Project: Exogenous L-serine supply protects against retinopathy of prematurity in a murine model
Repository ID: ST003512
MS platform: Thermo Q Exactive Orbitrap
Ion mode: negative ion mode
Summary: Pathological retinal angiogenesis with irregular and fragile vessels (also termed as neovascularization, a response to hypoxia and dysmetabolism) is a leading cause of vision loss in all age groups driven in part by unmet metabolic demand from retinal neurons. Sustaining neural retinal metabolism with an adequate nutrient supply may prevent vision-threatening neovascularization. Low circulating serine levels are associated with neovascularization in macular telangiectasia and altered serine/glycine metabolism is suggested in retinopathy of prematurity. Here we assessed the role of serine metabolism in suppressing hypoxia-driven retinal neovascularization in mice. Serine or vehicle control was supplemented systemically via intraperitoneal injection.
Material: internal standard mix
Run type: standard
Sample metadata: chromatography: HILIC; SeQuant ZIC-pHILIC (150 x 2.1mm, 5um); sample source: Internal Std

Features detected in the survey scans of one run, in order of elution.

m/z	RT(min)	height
72.0078	0.13	3.9e4
330.9988	0.13	3.8e4
212.8335	0.13	2.0e4
234.9311	0.15	1.7e4
176.9280	0.15	1.3e4
86.0316	0.15	1.0e4
155.9455	0.17	3.5e4
163.1113	0.17	1.9e4
221.0294	0.17	1.8e4
256.9601	0.17	1.8e4
134.9717	0.17	1.4e4
334.9375	0.17	1.4e4
137.0262	0.17	1.4e4
370.8678	0.17	1.3e4
254.9056	0.17	1.0e4
293.1784	0.17	8.9e3
311.0690	0.17	8.0e3
114.9127	0.17	6.4e3
499.1487	0.20	3.9e4
214.8316	0.20	1.7e4
197.9925	0.20	1.3e4
118.9921	0.20	1.3e4
135.9437	0.20	1.2e4
235.9524	0.20	1.2e4
293.8901	0.23	1.7e4
234.9204	0.25	1.1e4
76.9566	0.25	8.0e3
513.1638	0.27	2.9e4
195.9045	0.27	1.3e4
88.4669	0.27	8.7e3
94.9961	0.29	4.0e4
255.3064	0.29	1.0e4
139.0692	0.32	1.4e4
162.0295	0.34	2.8e4
117.9273	0.34	1.6e4
182.0557	0.34	1.6e4
156.0401	0.34	1.4e4
115.0136	0.36	1.5e4
144.0189	0.36	1.5e4
462.1885	0.36	1.2e4
166.0972	0.36	1.1e4
178.0972	0.38	1.6e4
92.0129	0.38	1.6e4
109.0190	0.38	1.5e4
273.1096	0.38	1.2e4
82.0479	0.38	1.2e4
396.8640	0.38	1.0e4
145.0821	0.38	9.8e3
106.0476	0.41	2.4e4
221.0296	0.41	1.7e4
83.0104	0.41	1.7e4
162.0407	0.41	1.3e4
258.0986	0.41	1.2e4
258.9200	0.41	1.2e4
232.1192	0.41	9.8e3
280.0942	0.41	9.0e3
283.3507	0.41	8.9e3
279.5963	0.41	8.8e3
82.9529	0.43	1.9e4
323.1676	0.43	1.6e4
107.0154	0.45	2.9e4
83.0374	0.47	2.5e4
91.0445	0.47	1.3e4
124.0139	0.47	1.1e4
69.8998	0.47	1.1e4
76.9811	0.47	9.2e3
94.0035	0.49	2.9e4
149.0535	0.52	3.8e4
151.0499	0.52	3.6e4
226.1086	0.52	2.7e4
234.0985	0.52	2.3e4
105.0319	0.52	2.0e4
174.0853	0.52	1.8e4
69.8992	0.52	1.7e4
203.0755	0.52	1.7e4
201.0962	0.52	1.5e4
183.0299	0.52	1.4e4
162.0488	0.52	1.4e4
91.0128	0.52	1.3e4
115.5481	0.52	1.3e4
146.0476	0.52	1.2e4
215.0926	0.54	3.6e4
125.0706	0.54	3.5e4
212.0565	0.54	2.8e4
199.0977	0.54	2.4e4
178.0803	0.54	2.0e4
185.0650	0.54	1.6e4
204.0514	0.54	1.6e4
145.0142	0.54	1.3e4
279.1103	0.54	1.3e4
88.4669	0.54	1.2e4
221.0669	0.54	9.4e3
147.0742	0.56	1.9e4
221.7962	0.56	1.7e4
184.0696	0.56	1.6e4
188.0646	0.56	1.6e4
242.1148	0.56	1.5e4
265.1197	0.56	1.4e4
72.9919	0.56	1.3e4
194.0922	0.56	1.2e4
